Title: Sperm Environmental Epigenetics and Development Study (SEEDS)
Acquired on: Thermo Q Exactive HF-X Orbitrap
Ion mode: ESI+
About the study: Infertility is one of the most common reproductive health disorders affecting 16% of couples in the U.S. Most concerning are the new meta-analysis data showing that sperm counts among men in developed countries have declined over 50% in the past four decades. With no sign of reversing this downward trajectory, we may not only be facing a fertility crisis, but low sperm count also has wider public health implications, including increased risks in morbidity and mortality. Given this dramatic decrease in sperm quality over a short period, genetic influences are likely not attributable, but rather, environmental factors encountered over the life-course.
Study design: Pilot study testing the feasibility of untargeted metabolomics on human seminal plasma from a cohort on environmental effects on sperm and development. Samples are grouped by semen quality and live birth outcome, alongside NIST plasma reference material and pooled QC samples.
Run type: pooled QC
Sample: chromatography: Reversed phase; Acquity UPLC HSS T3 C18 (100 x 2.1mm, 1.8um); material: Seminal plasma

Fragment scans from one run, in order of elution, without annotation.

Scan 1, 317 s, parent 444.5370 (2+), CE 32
m_z=70.0652, height=234
m_z=84.0446, height=263
m_z=84.0812, height=225
m_z=86.0964, height=172
m_z=110.0714, height=426
m_z=120.0805, height=140
m_z=129.1021, height=270
m_z=136.0752, height=80
m_z=204.0641, height=79
m_z=235.0683, height=162
m_z=235.1177, height=68
m_z=263.0634, height=277
m_z=281.0743, height=1000
m_z=282.0778, height=66

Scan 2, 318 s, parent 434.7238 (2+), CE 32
m_z=84.0810, height=217
m_z=86.0965, height=442
m_z=88.0396, height=197
m_z=110.0716, height=559
m_z=129.1025, height=240
m_z=141.1032, height=177
m_z=156.1020, height=172
m_z=201.1234, height=1000
m_z=202.1259, height=111
m_z=253.0932, height=127
m_z=420.2362, height=106
m_z=421.7186, height=94
m_z=536.2555, height=312
m_z=536.7652, height=261

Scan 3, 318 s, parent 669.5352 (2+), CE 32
m_z=101.0706, height=191
m_z=110.0716, height=980
m_z=129.1024, height=1000
m_z=136.0751, height=228
m_z=147.0761, height=194
m_z=185.1655, height=229
m_z=240.1343, height=178
m_z=655.2961, height=184
m_z=659.3060, height=185
m_z=665.0489, height=217
m_z=665.3006, height=188
m_z=884.7435, height=172
m_z=885.0712, height=210
m_z=885.4048, height=238

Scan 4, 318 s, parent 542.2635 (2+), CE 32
m_z=84.0444, height=695
m_z=84.0808, height=540
m_z=86.0965, height=845
m_z=101.0706, height=268
m_z=102.0552, height=241
m_z=110.0716, height=1000
m_z=129.1025, height=754
m_z=130.0503, height=249
m_z=136.0765, height=215
m_z=147.0763, height=253
m_z=185.1664, height=178
m_z=201.1229, height=254
m_z=504.5758, height=172
m_z=542.2560, height=516

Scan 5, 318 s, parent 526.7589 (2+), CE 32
m_z=84.0445, height=287
m_z=84.0810, height=398
m_z=86.0965, height=213
m_z=101.0707, height=133
m_z=110.0714, height=1000
m_z=120.0809, height=258
m_z=129.1023, height=534
m_z=166.0612, height=160
m_z=235.1188, height=279
m_z=240.1356, height=123
m_z=319.1390, height=157
m_z=517.2546, height=142
m_z=517.7653, height=116
m_z=526.7603, height=274

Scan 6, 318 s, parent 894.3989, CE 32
m_z=84.0808, height=991
m_z=90.0269, height=495
m_z=110.0714, height=1000
m_z=129.1038, height=957
m_z=257.9395, height=521
m_z=319.7788, height=474
m_z=894.3918, height=606

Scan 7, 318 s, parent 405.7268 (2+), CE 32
m_z=84.0448, height=208
m_z=84.0811, height=218
m_z=86.0963, height=488
m_z=110.0715, height=963
m_z=129.1028, height=321
m_z=136.0762, height=295
m_z=137.0792, height=212
m_z=156.0780, height=209
m_z=201.1233, height=1000
m_z=211.0872, height=401
m_z=227.1404, height=228
m_z=229.0954, height=747
m_z=294.1185, height=272
m_z=405.7308, height=262

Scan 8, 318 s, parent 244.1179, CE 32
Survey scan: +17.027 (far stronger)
m_z=69.0700, height=85
m_z=73.0643, height=37
m_z=85.0285, height=93
m_z=86.0966, height=106
m_z=104.1089, height=48
m_z=130.0504, height=85
m_z=142.0500, height=391
m_z=169.0857, height=443
m_z=198.1126, height=1000
m_z=198.1525, height=66
m_z=226.0653, height=61
m_z=229.9312, height=49
m_z=230.0040, height=49

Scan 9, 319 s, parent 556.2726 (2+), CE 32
m_z=84.0445, height=128
m_z=86.0965, height=124
m_z=110.0715, height=414
m_z=142.0865, height=101
m_z=156.0771, height=339
m_z=187.1080, height=747
m_z=201.1238, height=250
m_z=203.2231, height=132
m_z=215.1028, height=285
m_z=449.2251, height=186
m_z=556.2731, height=1000
m_z=669.3295, height=105
m_z=798.3764, height=151
m_z=897.4432, height=132

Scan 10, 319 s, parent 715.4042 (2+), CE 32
m_z=129.1024, height=417
m_z=130.0498, height=66
m_z=147.0764, height=125
m_z=212.1027, height=67
m_z=216.0975, height=70
m_z=240.1342, height=91
m_z=260.1598, height=64
m_z=583.3114, height=67
m_z=642.3718, height=78
m_z=706.4092, height=243
m_z=706.8947, height=417
m_z=707.3804, height=148
m_z=715.4056, height=1000
m_z=731.4096, height=82

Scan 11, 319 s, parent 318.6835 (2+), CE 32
m_z=84.0444, height=149
m_z=110.0717, height=113
m_z=130.0496, height=285
m_z=156.0767, height=72
m_z=218.1592, height=98
m_z=232.1576, height=116
m_z=246.1566, height=128
m_z=255.1595, height=103
m_z=269.1555, height=158
m_z=292.1578, height=60
m_z=295.6811, height=315
m_z=296.1788, height=121
m_z=309.6795, height=100
m_z=318.6839, height=1000

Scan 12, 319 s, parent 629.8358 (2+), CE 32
m_z=101.0712, height=175
m_z=110.0721, height=377
m_z=129.1024, height=980
m_z=130.0502, height=178
m_z=147.0764, height=260
m_z=216.0974, height=177
m_z=571.9580, height=276
m_z=572.2855, height=286
m_z=599.3311, height=259
m_z=607.8423, height=1000
m_z=608.3384, height=523
m_z=856.9293, height=228
m_z=857.4313, height=287
m_z=857.9229, height=221

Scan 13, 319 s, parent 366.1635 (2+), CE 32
m_z=70.0654, height=445
m_z=72.0808, height=951
m_z=84.0443, height=779
m_z=84.0812, height=456
m_z=86.0969, height=373
m_z=110.0714, height=1000
m_z=132.2177, height=324
m_z=138.0548, height=604
m_z=154.0495, height=409
m_z=185.0508, height=313
m_z=186.1240, height=353
m_z=270.1330, height=320
m_z=433.2050, height=350
m_z=442.2215, height=409

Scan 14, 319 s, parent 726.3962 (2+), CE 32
m_z=110.0719, height=95
m_z=129.1021, height=194
m_z=136.0757, height=65
m_z=147.0771, height=49
m_z=182.0812, height=78
m_z=643.3524, height=78
m_z=717.3930, height=169
m_z=717.8837, height=257
m_z=718.3692, height=91
m_z=726.3960, height=1000
m_z=753.3987, height=57
m_z=803.1575, height=51
m_z=852.4562, height=67
m_z=965.5450, height=60

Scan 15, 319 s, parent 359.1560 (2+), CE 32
m_z=70.0654, height=271
m_z=72.0811, height=632
m_z=84.0445, height=424
m_z=84.0812, height=247
m_z=86.0963, height=306
m_z=88.0397, height=445
m_z=102.0551, height=286
m_z=107.7938, height=219
m_z=110.0709, height=339
m_z=112.0878, height=209
m_z=129.1023, height=620
m_z=241.1311, height=217
m_z=257.1149, height=357
m_z=433.2026, height=1000

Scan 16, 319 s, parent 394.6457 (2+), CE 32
m_z=70.0288, height=165
m_z=74.0598, height=419
m_z=84.0802, height=115
m_z=88.0398, height=110
m_z=102.0546, height=321
m_z=110.0714, height=813
m_z=120.0658, height=972
m_z=130.0655, height=1000
m_z=159.0923, height=315
m_z=253.0931, height=325
m_z=302.8128, height=103
m_z=321.1228, height=219
m_z=368.1195, height=206
m_z=483.1509, height=279

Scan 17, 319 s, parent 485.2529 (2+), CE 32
m_z=70.0653, height=587
m_z=72.0809, height=553
m_z=84.0445, height=661
m_z=84.0806, height=470
m_z=86.0963, height=974
m_z=101.0711, height=300
m_z=110.0712, height=543
m_z=129.1018, height=652
m_z=136.0765, height=268
m_z=201.1226, height=912
m_z=229.1175, height=385
m_z=478.5947, height=583
m_z=478.9309, height=583
m_z=485.2544, height=1000

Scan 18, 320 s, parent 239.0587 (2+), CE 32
m_z=89.0602, height=106
m_z=107.0500, height=51
m_z=131.1174, height=116
m_z=133.0860, height=69
m_z=206.9570, height=55
m_z=209.0229, height=60
m_z=209.0683, height=103
m_z=211.0286, height=115
m_z=215.7366, height=59
m_z=224.9683, height=112
m_z=225.0427, height=1000
m_z=227.0228, height=278
m_z=241.0384, height=413
m_z=259.0501, height=105

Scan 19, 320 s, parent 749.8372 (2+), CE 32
m_z=110.0717, height=156
m_z=129.1023, height=263
m_z=136.0758, height=1000
m_z=193.0827, height=163
m_z=216.0979, height=247
m_z=221.0922, height=258
m_z=350.1349, height=128
m_z=697.3174, height=169
m_z=740.8457, height=167
m_z=741.3398, height=228
m_z=745.6043, height=190
m_z=745.8596, height=447
m_z=746.1157, height=270
m_z=1091.5060, height=195

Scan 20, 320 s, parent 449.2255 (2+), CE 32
m_z=72.0810, height=517
m_z=84.0443, height=131
m_z=84.0805, height=127
m_z=86.0961, height=62
m_z=102.0546, height=81
m_z=110.0712, height=458
m_z=129.1026, height=70
m_z=156.0768, height=363
m_z=201.1225, height=184
m_z=229.1173, height=85
m_z=335.1700, height=138
m_z=449.2250, height=1000
m_z=669.3271, height=72
m_z=742.3677, height=63

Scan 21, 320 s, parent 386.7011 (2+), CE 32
m_z=70.0654, height=574
m_z=72.0808, height=576
m_z=84.0439, height=657
m_z=84.0809, height=863
m_z=86.0961, height=503
m_z=93.7647, height=588
m_z=110.0713, height=1000
m_z=129.1041, height=656
m_z=138.7979, height=490
m_z=241.8196, height=515
m_z=657.3378, height=497
m_z=741.9033, height=534

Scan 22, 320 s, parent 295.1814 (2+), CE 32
m_z=56.0499, height=184
m_z=72.0809, height=422
m_z=74.0601, height=765
m_z=84.0444, height=464
m_z=84.0807, height=255
m_z=86.0966, height=186
m_z=118.0863, height=266
m_z=129.1023, height=1000
m_z=203.1030, height=188
m_z=240.1345, height=317
m_z=295.1827, height=194
m_z=359.2672, height=179
m_z=371.2285, height=140
m_z=488.3068, height=145

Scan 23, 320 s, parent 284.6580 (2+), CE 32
m_z=86.0965, height=1000
m_z=87.1005, height=49
m_z=110.0714, height=347
m_z=142.1232, height=35
m_z=156.0770, height=819
m_z=159.0773, height=40
m_z=183.1132, height=59
m_z=201.1264, height=48
m_z=241.1688, height=81
m_z=268.9824, height=47
m_z=269.1614, height=67
m_z=340.2011, height=76
m_z=455.2259, height=184
m_z=456.2260, height=42

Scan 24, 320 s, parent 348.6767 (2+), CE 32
m_z=70.0653, height=513
m_z=84.0809, height=194
m_z=110.0716, height=350
m_z=120.0810, height=665
m_z=129.1024, height=133
m_z=195.0866, height=124
m_z=204.1348, height=293
m_z=207.1249, height=122
m_z=219.6261, height=344
m_z=231.1125, height=500
m_z=235.1196, height=231
m_z=341.1896, height=195
m_z=348.6768, height=1000
m_z=438.2471, height=156

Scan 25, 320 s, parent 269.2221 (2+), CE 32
m_z=58.0654, height=189
m_z=72.0441, height=283
m_z=84.0809, height=601
m_z=98.0959, height=421
m_z=112.1129, height=548
m_z=119.5993, height=483
m_z=121.1019, height=243
m_z=128.1127, height=1000
m_z=129.1390, height=328
m_z=251.2032, height=230
m_z=251.7058, height=240
m_z=260.2145, height=366
m_z=260.7123, height=217
m_z=269.2235, height=292

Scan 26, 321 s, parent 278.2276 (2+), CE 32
m_z=84.0808, height=604
m_z=112.1120, height=604
m_z=116.0715, height=683
m_z=119.5998, height=458
m_z=128.1128, height=1000
m_z=129.1385, height=688
m_z=136.0766, height=936
m_z=149.0241, height=439
m_z=172.6217, height=323
m_z=193.7281, height=354
m_z=203.2246, height=353
m_z=205.9871, height=583
m_z=260.2215, height=519
m_z=302.8164, height=341

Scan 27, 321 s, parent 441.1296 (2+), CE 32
m_z=84.0444, height=515
m_z=84.0807, height=545
m_z=86.0955, height=395
m_z=110.0715, height=1000
m_z=129.1036, height=452
m_z=378.4788, height=264

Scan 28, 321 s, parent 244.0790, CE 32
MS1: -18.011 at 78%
m_z=84.9595, height=273
m_z=85.0282, height=326
m_z=86.0966, height=375
m_z=110.1414, height=297
m_z=142.0502, height=346
m_z=158.8384, height=299
m_z=181.9176, height=654
m_z=185.9111, height=447
m_z=198.1130, height=1000
m_z=209.9339, height=334
m_z=226.0696, height=616
m_z=229.9293, height=533

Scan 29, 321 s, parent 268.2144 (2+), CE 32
m_z=58.0653, height=321
m_z=84.0810, height=444
m_z=91.9690, height=272
m_z=110.0720, height=467
m_z=112.1123, height=437
m_z=136.0620, height=404
m_z=147.5554, height=305
m_z=250.6971, height=542
m_z=253.8783, height=328
m_z=259.2098, height=360
m_z=259.7016, height=1000
m_z=268.2152, height=888
m_z=286.7963, height=335
m_z=530.2932, height=292

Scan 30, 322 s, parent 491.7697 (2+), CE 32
m_z=70.0652, height=215
m_z=72.0809, height=986
m_z=74.0598, height=183
m_z=84.0444, height=532
m_z=84.0809, height=351
m_z=86.0966, height=1000
m_z=101.0706, height=179
m_z=102.0551, height=293
m_z=110.0715, height=760
m_z=116.0708, height=302
m_z=129.1026, height=459
m_z=130.0493, height=167
m_z=156.0773, height=277
m_z=185.1657, height=291
